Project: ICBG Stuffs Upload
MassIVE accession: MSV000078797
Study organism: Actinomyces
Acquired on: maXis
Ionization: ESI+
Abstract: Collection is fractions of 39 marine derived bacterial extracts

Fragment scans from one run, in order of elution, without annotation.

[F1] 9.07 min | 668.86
90.98 ... 0.38 | 158.97 ... 0.61 | 188.72 ... 0.39 | 226.96 ... 1.00 | 248.22 ... 0.41 | 329.24 ... 0.41
362.92 ... 0.60 | 487.24 ... 0.41 | 501.27 ... 0.36 | 623.92 ... 0.36

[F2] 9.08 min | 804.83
158.96 ... 1.00 | 226.95 ... 0.80 | 313.23 ... 0.23 | 362.92 ... 0.31 | 382.12 ... 0.22 | 430.91 ... 0.31
474.33 ... 0.24 | 663.51 ... 0.26 | 759.47 ... 0.27 | 802.55 ... 0.22

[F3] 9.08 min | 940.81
158.96 ... 0.22 | 226.95 ... 1.00 | 251.08 ... 0.19 | 270.99 ... 0.17 | 277.18 ... 0.15 | 371.14 ... 0.16
427.67 ... 0.17 | 430.91 ... 0.19 | 594.83 ... 0.18 | 683.17 ... 0.16

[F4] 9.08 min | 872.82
158.96 ... 0.35 | 226.95 ... 1.00 | 237.19 ... 0.29 | 249.11 ... 0.29 | 362.92 ... 0.31 | 430.91 ... 0.66
498.90 ... 0.29 | 547.37 ... 0.29 | 634.92 ... 0.32 | 680.26 ... 0.29

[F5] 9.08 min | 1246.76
158.96 ... 0.27 | 163.94 ... 0.27 | 226.95 ... 1.00 | 362.93 ... 0.56 | 364.96 ... 0.27 | 430.56 ... 0.32
430.91 ... 0.97 | 449.32 ... 0.26 | 566.89 ... 0.34 | 589.42 ... 0.27

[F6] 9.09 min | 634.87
57.34 ... 0.09 | 81.21 ... 0.10 | 107.89 ... 0.12 | 158.97 ... 0.68 | 226.95 ... 1.00 | 226.99 ... 0.10
230.92 ... 0.12 | 248.14 ... 0.10 | 362.92 ... 0.20 | 363.93 ... 0.11

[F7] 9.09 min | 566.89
81.55 ... 0.12 | 81.81 ... 0.12 | 90.98 ... 0.13 | 113.70 ... 0.12 | 116.36 ... 0.15 | 158.96 ... 0.59
162.93 ... 0.19 | 163.95 ... 0.13 | 226.95 ... 1.00 | 317.22 ... 0.13

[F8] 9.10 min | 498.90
66.93 ... 0.15 | 120.38 ... 0.15 | 125.02 ... 0.13 | 158.96 ... 1.00 | 162.94 ... 0.15 | 195.09 ... 0.16
226.95 ... 0.38 | 270.92 ... 0.13 | 477.25 ... 0.14 | 481.41 ... 0.15

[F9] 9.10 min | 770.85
47.55 ... 0.08 | 135.00 ... 0.06 | 158.96 ... 0.34 | 223.50 ... 0.07 | 226.95 ... 1.00 | 230.93 ... 0.08
294.94 ... 0.16 | 362.93 ... 0.30 | 430.92 ... 0.07 | 658.30 ... 0.07

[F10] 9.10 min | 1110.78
103.98 ... 0.11 | 158.96 ... 0.40 | 226.95 ... 1.00 | 320.90 ... 0.11 | 362.93 ... 0.22 | 430.91 ... 0.17
498.91 ... 0.16 | 566.89 ... 0.14 | 702.87 ... 0.12 | 744.08 ... 0.16

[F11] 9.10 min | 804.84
52.68 ... 0.34 | 106.59 ... 0.36 | 158.97 ... 0.61 | 176.36 ... 0.46 | 226.95 ... 1.00 | 228.96 ... 0.34
390.89 ... 0.35 | 535.17 ... 0.36 | 785.86 ... 0.37 | 802.02 ... 0.38

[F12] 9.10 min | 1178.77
158.96 ... 0.21 | 175.95 ... 0.18 | 188.43 ... 0.19 | 226.95 ... 1.00 | 242.93 ... 0.16 | 362.93 ... 0.50
430.92 ... 0.63 | 498.90 ... 0.29 | 728.78 ... 0.17 | 916.08 ... 0.17

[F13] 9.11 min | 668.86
158.97 ... 0.60 | 226.95 ... 1.00 | 230.94 ... 0.21 | 253.88 ... 0.16 | 349.14 ... 0.18 | 353.18 ... 0.18
362.93 ... 0.30 | 366.85 ... 0.19 | 425.83 ... 0.17 | 499.46 ... 0.18

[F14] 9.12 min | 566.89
158.96 ... 0.55 | 159.97 ... 0.08 | 161.07 ... 0.08 | 184.92 ... 0.12 | 204.41 ... 0.08 | 226.95 ... 1.00
227.95 ... 0.08 | 230.93 ... 0.11 | 298.90 ... 0.08 | 532.36 ... 0.09

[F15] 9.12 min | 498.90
55.03 ... 0.16 | 74.04 ... 0.17 | 90.98 ... 0.17 | 113.69 ... 0.16 | 144.93 ... 0.23 | 158.96 ... 1.00
160.97 ... 0.17 | 162.94 ... 0.32 | 226.95 ... 0.40 | 340.82 ... 0.16

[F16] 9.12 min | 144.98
94.64 ... 0.36 | 97.87 ... 0.43 | 103.96 ... 0.52 | 105.95 ... 0.37 | 121.97 ... 1.00 | 122.41 ... 0.11
123.96 ... 0.46 | 131.95 ... 0.44 | 145.08 ... 0.45

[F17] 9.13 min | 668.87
48.34 ... 0.16 | 158.96 ... 0.30 | 179.06 ... 0.15 | 226.95 ... 1.00 | 227.95 ... 0.15 | 283.26 ... 0.24
362.92 ... 0.15 | 496.31 ... 0.18 | 537.38 ... 0.18 | 649.45 ... 0.15

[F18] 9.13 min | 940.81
158.96 ... 0.32 | 226.95 ... 1.00 | 333.30 ... 0.16 | 362.92 ... 0.20 | 430.91 ... 0.17 | 498.92 ... 0.21
504.83 ... 0.16 | 566.90 ... 0.16 | 653.77 ... 0.17 | 702.89 ... 0.17

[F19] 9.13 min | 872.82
125.85 ... 0.20 | 158.96 ... 1.00 | 226.95 ... 0.84 | 259.92 ... 0.22 | 329.23 ... 0.24 | 342.53 ... 0.22
362.92 ... 0.25 | 363.92 ... 0.21 | 468.39 ... 0.21 | 566.88 ... 0.27

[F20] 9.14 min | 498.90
53.96 ... 0.16 | 90.98 ... 0.13 | 143.54 ... 0.14 | 158.96 ... 1.00 | 162.94 ... 0.44 | 193.09 ... 0.13
226.95 ... 0.52 | 230.93 ... 0.17 | 252.92 ... 0.13 | 439.24 ... 0.13

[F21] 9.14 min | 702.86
52.34 ... 0.06 | 90.98 ... 0.06 | 115.92 ... 0.06 | 158.96 ... 0.39 | 226.95 ... 1.00 | 227.95 ... 0.09
228.96 ... 0.08 | 362.93 ... 0.08 | 362.94 ... 0.14 | 438.08 ... 0.07

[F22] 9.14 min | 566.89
80.43 ... 0.09 | 90.98 ... 0.13 | 158.96 ... 0.67 | 162.94 ... 0.10 | 226.95 ... 1.00 | 227.01 ... 0.09
252.88 ... 0.09 | 298.91 ... 0.13 | 362.93 ... 0.09 | 565.35 ... 0.09

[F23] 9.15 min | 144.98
103.96 ... 0.59 | 104.96 ... 0.51 | 106.24 ... 0.35 | 121.97 ... 1.00 | 123.96 ... 0.60 | 131.06 ... 0.43
131.97 ... 0.47 | 133.95 ... 0.47 | 145.08 ... 0.41

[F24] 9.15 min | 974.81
158.96 ... 0.16 | 226.95 ... 1.00 | 228.95 ... 0.08 | 294.94 ... 0.11 | 362.93 ... 0.35 | 430.91 ... 0.16
566.88 ... 0.09 | 634.89 ... 0.11 | 796.78 ... 0.08 | 949.30 ... 0.08

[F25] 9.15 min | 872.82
158.97 ... 0.26 | 184.90 ... 0.19 | 209.08 ... 0.29 | 226.95 ... 1.00 | 294.94 ... 0.22 | 362.92 ... 0.36
397.08 ... 0.19 | 430.91 ... 0.32 | 498.90 ... 0.30 | 702.88 ... 0.28

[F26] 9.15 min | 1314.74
162.43 ... 0.38 | 226.95 ... 1.00 | 227.95 ... 0.40 | 362.93 ... 0.59 | 430.91 ... 0.51 | 446.91 ... 0.36
566.89 ... 0.54 | 566.96 ... 0.36 | 634.88 ... 0.55 | 653.59 ... 0.36

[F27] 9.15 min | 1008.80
78.56 ... 0.20 | 158.96 ... 0.34 | 158.98 ... 0.22 | 226.95 ... 1.00 | 242.94 ... 0.30 | 362.92 ... 0.54
388.85 ... 0.22 | 430.91 ... 0.28 | 465.23 ... 0.27 | 705.82 ... 0.23

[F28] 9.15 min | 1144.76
53.71 ... 0.22 | 153.78 ... 0.21 | 158.96 ... 0.27 | 203.90 ... 0.25 | 225.12 ... 0.21 | 226.95 ... 1.00
321.09 ... 0.22 | 362.93 ... 0.40 | 365.91 ... 0.21 | 498.91 ... 0.21

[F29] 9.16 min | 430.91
90.98 ... 0.43 | 92.98 ... 0.26 | 131.26 ... 0.22 | 135.10 ... 0.23 | 158.96 ... 1.00 | 160.97 ... 0.24
184.90 ... 0.22 | 185.05 ... 0.22 | 187.13 ... 0.23 | 226.95 ... 0.27

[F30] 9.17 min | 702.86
78.23 ... 0.04 | 80.73 ... 0.04 | 89.48 ... 0.04 | 158.96 ... 0.35 | 226.95 ... 1.00 | 294.93 ... 0.08
298.91 ... 0.04 | 362.93 ... 0.10 | 430.91 ... 0.05 | 677.78 ... 0.04

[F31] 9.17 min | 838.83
158.96 ... 0.35 | 159.96 ... 0.05 | 226.95 ... 1.00 | 227.95 ... 0.07 | 228.95 ... 0.07 | 294.94 ... 0.07
295.95 ... 0.06 | 362.92 ... 0.24 | 430.91 ... 0.21 | 431.91 ... 0.05

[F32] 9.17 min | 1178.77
158.96 ... 0.59 | 226.95 ... 0.87 | 362.92 ... 1.00 | 423.31 ... 0.24 | 430.91 ... 0.39 | 448.39 ... 0.24
498.89 ... 0.66 | 566.90 ... 0.66 | 634.88 ... 0.51 | 702.85 ... 0.25

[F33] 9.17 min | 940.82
158.96 ... 0.31 | 169.11 ... 0.20 | 226.95 ... 1.00 | 361.21 ... 0.20 | 362.93 ... 0.46 | 430.91 ... 0.38
431.92 ... 0.23 | 444.83 ... 0.16 | 502.94 ... 0.17 | 879.12 ... 0.18

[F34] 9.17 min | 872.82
158.97 ... 0.36 | 174.94 ... 0.26 | 226.95 ... 1.00 | 362.93 ... 0.60 | 430.92 ... 0.43 | 466.22 ... 0.29
551.42 ... 0.30 | 779.78 ... 0.26 | 868.23 ... 0.35 | 870.70 ... 0.37

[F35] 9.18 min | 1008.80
226.95 ... 1.00 | 319.72 ... 0.28 | 345.20 ... 0.31 | 362.92 ... 0.65 | 363.94 ... 0.28 | 378.89 ... 0.30
430.92 ... 0.57 | 457.86 ... 0.28 | 498.90 ... 0.41 | 633.26 ... 0.28

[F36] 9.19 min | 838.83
63.42 ... 0.05 | 158.34 ... 0.05 | 158.97 ... 0.34 | 207.55 ... 0.06 | 226.95 ... 1.00 | 294.94 ... 0.11
358.91 ... 0.06 | 362.93 ... 0.29 | 430.92 ... 0.15 | 498.90 ... 0.07

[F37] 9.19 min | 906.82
158.96 ... 0.14 | 180.71 ... 0.06 | 226.95 ... 1.00 | 227.96 ... 0.06 | 294.94 ... 0.18 | 362.93 ... 0.24
430.91 ... 0.27 | 498.91 ... 0.07 | 566.89 ... 0.08 | 702.85 ... 0.05

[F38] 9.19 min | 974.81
138.92 ... 0.11 | 158.96 ... 0.33 | 226.95 ... 1.00 | 294.94 ... 0.16 | 362.93 ... 0.41 | 365.11 ... 0.21
430.91 ... 0.61 | 498.91 ... 0.20 | 519.88 ... 0.12 | 754.65 ... 0.14

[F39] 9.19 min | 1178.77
158.96 ... 0.26 | 176.93 ... 0.16 | 226.95 ... 1.00 | 362.92 ... 0.39 | 430.92 ... 0.42 | 498.91 ... 0.19
566.89 ... 0.16 | 566.93 ... 0.14 | 634.87 ... 0.20 | 852.68 ... 0.18

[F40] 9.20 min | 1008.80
99.84 ... 0.29 | 158.96 ... 0.27 | 226.95 ... 1.00 | 264.92 ... 0.27 | 329.25 ... 0.45 | 362.93 ... 0.54
430.92 ... 0.41 | 465.22 ... 0.32 | 498.90 ... 0.43 | 699.92 ... 0.27

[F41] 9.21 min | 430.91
61.06 ... 0.14 | 90.97 ... 0.29 | 104.27 ... 0.18 | 158.09 ... 0.18 | 158.96 ... 1.00 | 226.95 ... 0.38
227.96 ... 0.15 | 312.30 ... 0.17 | 403.17 ... 0.16 | 431.26 ... 0.27

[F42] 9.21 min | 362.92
85.81 ... 0.14 | 90.98 ... 0.17 | 142.70 ... 0.21 | 153.05 ... 0.30 | 158.97 ... 1.00 | 165.10 ... 0.18
220.87 ... 0.24 | 226.95 ... 0.38 | 233.07 ... 0.15 | 265.13 ... 0.19

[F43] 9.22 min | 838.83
158.97 ... 0.20 | 226.95 ... 1.00 | 227.95 ... 0.15 | 294.93 ... 0.12 | 329.24 ... 0.17 | 362.92 ... 0.22
363.93 ... 0.14 | 430.91 ... 0.18 | 465.21 ... 0.13 | 698.10 ... 0.12

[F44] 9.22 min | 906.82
53.02 ... 0.09 | 66.14 ... 0.09 | 71.65 ... 0.09 | 158.96 ... 0.28 | 226.95 ... 1.00 | 294.94 ... 0.15
362.93 ... 0.20 | 430.91 ... 0.28 | 431.92 ... 0.09 | 704.49 ... 0.10

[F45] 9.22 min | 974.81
90.99 ... 0.10 | 125.31 ... 0.17 | 135.01 ... 0.10 | 158.96 ... 0.34 | 226.95 ... 1.00 | 227.95 ... 0.13
243.10 ... 0.10 | 362.92 ... 0.38 | 430.91 ... 0.51 | 498.91 ... 0.14

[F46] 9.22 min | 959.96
158.97 ... 1.00 | 168.24 ... 0.28 | 222.99 ... 0.27 | 226.95 ... 0.56 | 242.92 ... 0.62 | 293.22 ... 0.28
363.17 ... 0.28 | 523.23 ... 0.31 | 845.68 ... 0.29 | 945.34 ... 0.30

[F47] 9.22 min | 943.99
117.03 ... 0.27 | 151.36 ... 0.21 | 226.95 ... 1.00 | 279.11 ... 0.22 | 424.26 ... 0.21 | 430.91 ... 0.22
465.22 ... 0.36 | 465.88 ... 0.26 | 679.61 ... 0.23 | 799.97 ... 0.21

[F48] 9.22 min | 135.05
50.33 ... 0.37 | 91.05 ... 0.31 | 106.09 ... 0.50 | 121.09 ... 1.00 | 122.10 ... 0.34

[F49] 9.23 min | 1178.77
158.97 ... 0.43 | 210.12 ... 0.25 | 226.95 ... 1.00 | 244.92 ... 0.26 | 430.91 ... 0.41 | 465.21 ... 0.38
498.73 ... 0.35 | 498.91 ... 0.29 | 566.88 ... 0.48 | 859.90 ... 0.32

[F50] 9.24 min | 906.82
158.96 ... 0.55 | 158.96 ... 0.33 | 226.95 ... 1.00 | 228.96 ... 0.52 | 298.92 ... 0.34 | 329.25 ... 0.83
330.25 ... 0.35 | 362.92 ... 0.86 | 465.21 ... 0.44 | 467.20 ... 0.34

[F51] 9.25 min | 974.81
158.96 ... 0.15 | 174.95 ... 0.10 | 226.95 ... 1.00 | 227.95 ... 0.10 | 294.95 ... 0.09 | 362.93 ... 0.12
430.13 ... 0.13 | 430.91 ... 0.20 | 567.89 ... 0.13 | 620.51 ... 0.11

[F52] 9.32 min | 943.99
158.96 ... 0.47 | 220.93 ... 0.44 | 226.95 ... 1.00 | 300.92 ... 0.52 | 646.78 ... 0.48 | 721.03 ... 0.40
741.80 ... 0.43 | 755.24 ... 0.55 | 784.80 ... 0.45 | 943.98 ... 0.58

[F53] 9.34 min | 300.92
130.03 ... 0.49 | 158.94 ... 0.50 | 160.92 ... 0.53 | 186.90 ... 0.59 | 190.92 ... 0.79 | 224.93 ... 1.00
234.97 ... 0.51 | 261.92 ... 0.55 | 272.35 ... 0.52 | 272.89 ... 0.58

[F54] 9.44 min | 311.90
55.50 ... 0.59 | 113.91 ... 0.54 | 140.89 ... 0.63 | 185.92 ... 0.66 | 201.07 ... 1.00 | 220.35 ... 0.55
224.92 ... 0.57 | 225.91 ... 0.55 | 251.87 ... 0.71 | 299.91 ... 0.51

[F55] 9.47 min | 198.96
90.03 ... 0.34 | 120.95 ... 1.00 | 121.95 ... 0.37 | 122.95 ... 0.54 | 134.94 ... 0.38 | 140.96 ... 0.39
144.45 ... 0.38 | 156.97 ... 0.58 | 158.97 ... 0.37 | 174.98 ... 0.77

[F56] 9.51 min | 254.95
67.26 ... 0.47 | 81.09 ... 0.45 | 140.92 ... 0.59 | 158.93 ... 1.00 | 165.91 ... 0.60 | 183.90 ... 0.77
188.46 ... 0.51 | 198.93 ... 0.46 | 215.90 ... 0.71 | 216.95 ... 0.49

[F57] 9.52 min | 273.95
132.91 ... 0.27 | 165.05 ... 0.32 | 173.93 ... 0.32 | 194.89 ... 0.31 | 198.93 ... 0.49 | 208.93 ... 0.30
210.96 ... 0.32 | 216.94 ... 0.27 | 234.96 ... 1.00 | 258.92 ... 0.29

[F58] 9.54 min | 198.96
106.99 ... 0.55 | 114.96 ... 0.36 | 138.95 ... 0.63 | 140.96 ... 0.50 | 150.92 ... 0.40 | 157.97 ... 0.45
158.98 ... 0.41 | 160.92 ... 0.38 | 174.98 ... 1.00 | 176.98 ... 0.60

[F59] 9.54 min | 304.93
55.66 ... 0.47 | 74.96 ... 0.44 | 210.91 ... 0.43 | 220.39 ... 0.43 | 227.88 ... 0.87 | 230.11 ... 0.38
237.88 ... 0.61 | 245.89 ... 1.00 | 263.90 ... 0.64 | 264.90 ... 0.67

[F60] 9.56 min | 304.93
180.88 ... 0.24 | 209.87 ... 0.21 | 226.41 ... 0.21 | 227.89 ... 0.30 | 237.88 ... 0.40 | 245.90 ... 0.54
246.91 ... 0.22 | 248.96 ... 0.21 | 262.99 ... 0.26 | 263.91 ... 1.00

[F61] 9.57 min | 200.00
94.93 ... 0.33 | 117.00 ... 0.31 | 120.95 ... 0.49 | 122.95 ... 0.65 | 128.95 ... 0.31 | 140.96 ... 0.54
151.23 ... 0.32 | 158.97 ... 0.46 | 170.96 ... 0.32 | 174.98 ... 1.00

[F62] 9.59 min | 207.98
132.65 ... 0.60 | 151.43 ... 0.63 | 156.97 ... 0.89 | 158.99 ... 0.53 | 163.43 ... 0.71 | 170.96 ... 0.73
173.47 ... 0.66 | 174.98 ... 1.00 | 176.98 ... 0.56 | 184.97 ... 1.00

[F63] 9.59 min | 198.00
61.05 ... 0.27 | 102.45 ... 0.25 | 120.96 ... 0.58 | 132.91 ... 0.29 | 138.95 ... 0.66 | 140.96 ... 0.80
156.96 ... 1.00 | 157.96 ... 0.26 | 174.98 ... 0.67 | 175.97 ... 0.25

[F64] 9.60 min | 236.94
128.92 ... 0.42 | 161.95 ... 0.42 | 165.90 ... 0.95 | 168.92 ... 1.00 | 178.92 ... 0.37 | 180.91 ... 0.41
200.95 ... 0.40 | 201.92 ... 0.57 | 206.90 ... 0.39 | 216.94 ... 0.56

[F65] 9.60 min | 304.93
122.02 ... 0.53 | 182.02 ... 0.50 | 209.88 ... 1.00 | 230.92 ... 0.52 | 237.88 ... 0.58 | 242.94 ... 0.50
245.90 ... 0.61 | 256.91 ... 0.51 | 263.91 ... 0.82 | 270.43 ... 0.56

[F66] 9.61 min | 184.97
97.97 ... 0.44 | 106.96 ... 0.62 | 116.99 ... 0.44 | 120.96 ... 0.70 | 122.95 ... 0.56 | 124.98 ... 0.50
133.98 ... 0.66 | 142.98 ... 0.96 | 154.96 ... 0.56 | 156.98 ... 1.00

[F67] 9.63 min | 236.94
132.90 ... 0.80 | 135.44 ... 0.57 | 150.98 ... 0.62 | 158.99 ... 0.60 | 167.91 ... 0.76 | 183.91 ... 0.58
186.94 ... 0.57 | 199.94 ... 0.56 | 201.92 ... 0.79 | 201.95 ... 1.00

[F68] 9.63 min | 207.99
56.84 ... 0.56 | 133.42 ... 0.62 | 138.96 ... 1.00 | 144.95 ... 0.54 | 156.97 ... 0.51 | 166.48 ... 0.52
166.93 ... 0.50 | 178.44 ... 0.62 | 186.96 ... 0.52 | 187.45 ... 0.56

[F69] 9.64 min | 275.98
165.90 ... 0.36 | 168.92 ... 1.00 | 180.91 ... 0.46 | 183.91 ... 0.28 | 198.93 ... 0.55 | 199.92 ... 0.51
213.91 ... 0.36 | 216.94 ... 0.66 | 234.95 ... 0.71 | 252.97 ... 0.26

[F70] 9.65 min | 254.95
53.38 ... 0.62 | 70.73 ... 0.64 | 165.90 ... 0.58 | 180.93 ... 0.71 | 183.91 ... 0.71 | 186.93 ... 0.72
198.93 ... 1.00 | 216.94 ... 0.88 | 234.95 ... 0.71 | 252.96 ... 0.88

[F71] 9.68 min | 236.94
104.96 ... 0.52 | 164.03 ... 0.54 | 165.90 ... 0.88 | 166.93 ... 1.00 | 177.88 ... 0.65 | 177.97 ... 0.69
184.92 ... 0.64 | 185.94 ... 0.57 | 201.00 ... 0.60 | 201.94 ... 0.53

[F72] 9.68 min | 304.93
44.98 ... 0.23 | 194.02 ... 0.22 | 224.35 ... 0.26 | 227.88 ... 0.27 | 238.86 ... 0.24 | 245.89 ... 0.28
263.91 ... 1.00 | 265.91 ... 0.29 | 266.92 ... 0.25 | 280.56 ... 0.24

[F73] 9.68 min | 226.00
101.95 ... 0.42 | 118.95 ... 0.53 | 138.96 ... 0.95 | 156.98 ... 0.69 | 163.94 ... 0.45 | 174.41 ... 0.48
174.98 ... 1.00 | 183.43 ... 0.49 | 184.96 ... 0.51 | 191.00 ... 0.45

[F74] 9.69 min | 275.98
107.40 ... 0.24 | 154.95 ... 0.38 | 165.90 ... 0.40 | 198.93 ... 1.00 | 198.97 ... 0.24 | 208.90 ... 0.27
216.94 ... 0.43 | 234.95 ... 0.57 | 235.95 ... 0.32 | 239.93 ... 0.24

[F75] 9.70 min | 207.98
120.95 ... 0.44 | 138.97 ... 1.00 | 150.92 ... 0.48 | 156.98 ... 0.81 | 161.00 ... 0.39 | 166.26 ... 0.42
166.95 ... 0.41 | 174.98 ... 0.40 | 175.96 ... 0.45 | 193.95 ... 0.40

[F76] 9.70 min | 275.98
168.93 ... 0.35 | 183.91 ... 0.31 | 195.91 ... 0.25 | 198.93 ... 0.33 | 201.93 ... 0.27 | 216.94 ... 0.87
218.94 ... 0.35 | 234.95 ... 1.00 | 235.95 ... 0.75 | 236.95 ... 0.28

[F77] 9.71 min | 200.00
114.31 ... 0.43 | 120.96 ... 0.72 | 138.96 ... 0.98 | 140.49 ... 0.46 | 140.96 ... 0.73 | 156.97 ... 1.00
158.97 ... 0.79 | 174.98 ... 0.57 | 174.98 ... 0.94 | 176.98 ... 0.69

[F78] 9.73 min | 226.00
120.95 ... 0.46 | 122.91 ... 0.35 | 138.96 ... 1.00 | 139.97 ... 0.35 | 160.91 ... 0.40 | 183.95 ... 0.36
184.94 ... 0.35 | 184.97 ... 0.67 | 186.97 ... 0.38 | 187.92 ... 0.36

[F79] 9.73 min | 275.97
125.05 ... 0.31 | 165.08 ... 0.34 | 165.90 ... 0.45 | 173.58 ... 0.31 | 185.94 ... 0.36 | 198.93 ... 0.69
199.93 ... 0.32 | 216.94 ... 1.00 | 224.92 ... 0.29 | 234.95 ... 0.70

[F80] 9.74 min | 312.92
58.89 ... 0.38 | 75.31 ... 0.42 | 83.37 ... 0.38 | 157.20 ... 0.41 | 263.90 ... 0.56 | 276.90 ... 0.77
277.40 ... 0.45 | 281.94 ... 0.53 | 294.92 ... 1.00 | 299.90 ... 0.43

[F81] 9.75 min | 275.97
134.94 ... 0.20 | 159.41 ... 0.21 | 183.91 ... 0.27 | 185.93 ... 0.27 | 186.95 ... 0.24 | 198.93 ... 0.63
199.94 ... 0.21 | 216.94 ... 0.66 | 234.95 ... 1.00 | 252.96 ... 0.22

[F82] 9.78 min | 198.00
120.95 ... 0.62 | 122.95 ... 0.53 | 135.94 ... 0.48 | 138.95 ... 0.71 | 138.97 ... 0.65 | 140.96 ... 1.00
156.97 ... 0.56 | 157.96 ... 0.51 | 174.98 ... 0.70 | 176.98 ... 0.54

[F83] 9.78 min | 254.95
132.91 ... 0.73 | 165.90 ... 0.48 | 167.92 ... 0.43 | 168.93 ... 0.54 | 183.91 ... 0.53 | 198.93 ... 0.92
201.92 ... 0.47 | 216.93 ... 0.57 | 234.95 ... 1.00 | 252.95 ... 0.56

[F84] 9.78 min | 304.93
171.96 ... 0.31 | 209.88 ... 1.00 | 219.94 ... 0.49 | 227.88 ... 0.52 | 235.88 ... 0.33 | 237.88 ... 0.59
243.90 ... 0.33 | 245.90 ... 0.57 | 263.90 ... 0.80 | 266.92 ... 0.33

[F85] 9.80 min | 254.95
165.90 ... 0.35 | 168.93 ... 0.31 | 180.92 ... 0.26 | 185.92 ... 0.29 | 198.93 ... 1.00 | 216.94 ... 0.38
217.94 ... 0.25 | 230.93 ... 0.25 | 234.95 ... 0.90 | 252.96 ... 0.31

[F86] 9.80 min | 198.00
117.03 ... 0.26 | 120.95 ... 0.27 | 122.95 ... 0.41 | 127.15 ... 0.25 | 138.96 ... 0.86 | 140.96 ... 0.35
156.96 ... 1.00 | 174.97 ... 0.46 | 174.99 ... 0.57 | 176.98 ... 0.64

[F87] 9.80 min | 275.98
167.91 ... 0.43 | 186.95 ... 0.20 | 198.93 ... 0.62 | 203.64 ... 0.22 | 203.94 ... 0.20 | 208.93 ... 0.24
216.94 ... 0.31 | 226.97 ... 0.21 | 234.95 ... 1.00 | 252.97 ... 0.42

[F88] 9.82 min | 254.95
128.95 ... 0.33 | 165.90 ... 0.40 | 167.92 ... 0.48 | 168.92 ... 0.53 | 183.91 ... 0.34 | 185.92 ... 0.51
186.94 ... 0.35 | 198.93 ... 0.63 | 234.95 ... 1.00 | 252.96 ... 0.49

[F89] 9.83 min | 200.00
103.94 ... 0.24 | 120.42 ... 0.26 | 120.96 ... 0.55 | 122.95 ... 0.42 | 138.95 ... 0.46 | 138.96 ... 1.00
140.96 ... 0.46 | 156.96 ... 0.73 | 176.98 ... 0.46 | 194.91 ... 0.31

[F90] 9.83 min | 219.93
66.77 ... 0.45 | 97.92 ... 0.53 | 116.93 ... 1.00 | 134.95 ... 0.58 | 135.94 ... 0.47 | 150.97 ... 0.57
170.92 ... 0.55 | 174.99 ... 0.45 | 175.95 ... 0.47 | 208.94 ... 0.50

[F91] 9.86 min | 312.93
102.02 ... 0.44 | 181.35 ... 0.42 | 184.94 ... 0.45 | 202.12 ... 0.42 | 209.87 ... 0.43 | 239.93 ... 0.43
246.91 ... 0.84 | 259.90 ... 0.71 | 281.96 ... 0.42 | 294.92 ... 1.00

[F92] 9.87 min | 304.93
61.55 ... 0.27 | 107.32 ... 0.28 | 175.32 ... 0.28 | 196.91 ... 0.29 | 210.87 ... 0.29 | 227.88 ... 0.77
237.87 ... 0.42 | 245.90 ... 0.43 | 257.88 ... 0.32 | 263.91 ... 1.00

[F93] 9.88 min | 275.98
114.14 ... 0.33 | 178.92 ... 0.33 | 183.91 ... 0.54 | 186.93 ... 0.29 | 198.93 ... 0.70 | 206.89 ... 0.28
216.94 ... 0.33 | 234.95 ... 1.00 | 234.99 ... 0.37 | 250.89 ... 0.28

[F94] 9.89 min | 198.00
54.56 ... 0.38 | 83.06 ... 0.41 | 84.64 ... 0.39 | 138.96 ... 0.85 | 156.26 ... 0.43 | 156.97 ... 1.00
158.97 ... 0.41 | 165.93 ... 0.39 | 174.97 ... 0.90 | 176.99 ... 0.46

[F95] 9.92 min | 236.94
132.87 ... 0.61 | 136.95 ... 0.60 | 167.92 ... 1.00 | 173.93 ... 0.59 | 175.34 ... 0.60 | 175.94 ... 0.73
179.92 ... 0.58 | 180.92 ... 0.58 | 193.80 ... 0.63 | 198.93 ... 0.84

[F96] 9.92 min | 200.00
120.95 ... 0.70 | 122.95 ... 0.45 | 138.96 ... 0.45 | 140.96 ... 0.59 | 156.97 ... 0.37 | 158.97 ... 0.34
160.94 ... 0.31 | 174.97 ... 1.00 | 175.99 ... 0.31 | 176.98 ... 0.86

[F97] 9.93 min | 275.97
168.92 ... 0.28 | 170.98 ... 0.24 | 183.91 ... 0.35 | 198.93 ... 0.38 | 208.93 ... 0.44 | 213.92 ... 0.28
217.95 ... 0.29 | 234.95 ... 1.00 | 236.94 ... 0.31 | 238.94 ... 0.25

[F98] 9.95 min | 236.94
53.48 ... 0.53 | 156.99 ... 0.53 | 177.91 ... 0.60 | 178.92 ... 0.69 | 180.93 ... 0.54 | 198.93 ... 0.55
203.46 ... 0.55 | 208.92 ... 0.65 | 216.94 ... 0.65 | 234.95 ... 1.00

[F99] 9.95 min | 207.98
117.95 ... 0.58 | 122.96 ... 0.46 | 134.95 ... 0.51 | 138.97 ... 0.49 | 156.97 ... 0.85 | 160.91 ... 0.41
168.93 ... 1.00 | 177.91 ... 0.42 | 184.97 ... 0.43 | 194.91 ... 0.41

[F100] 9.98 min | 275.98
165.90 ... 0.24 | 168.92 ... 0.42 | 180.95 ... 0.22 | 195.92 ... 0.27 | 198.93 ... 1.00 | 201.92 ... 0.25
213.93 ... 0.33 | 216.94 ... 0.63 | 234.95 ... 0.94 | 238.93 ... 0.23
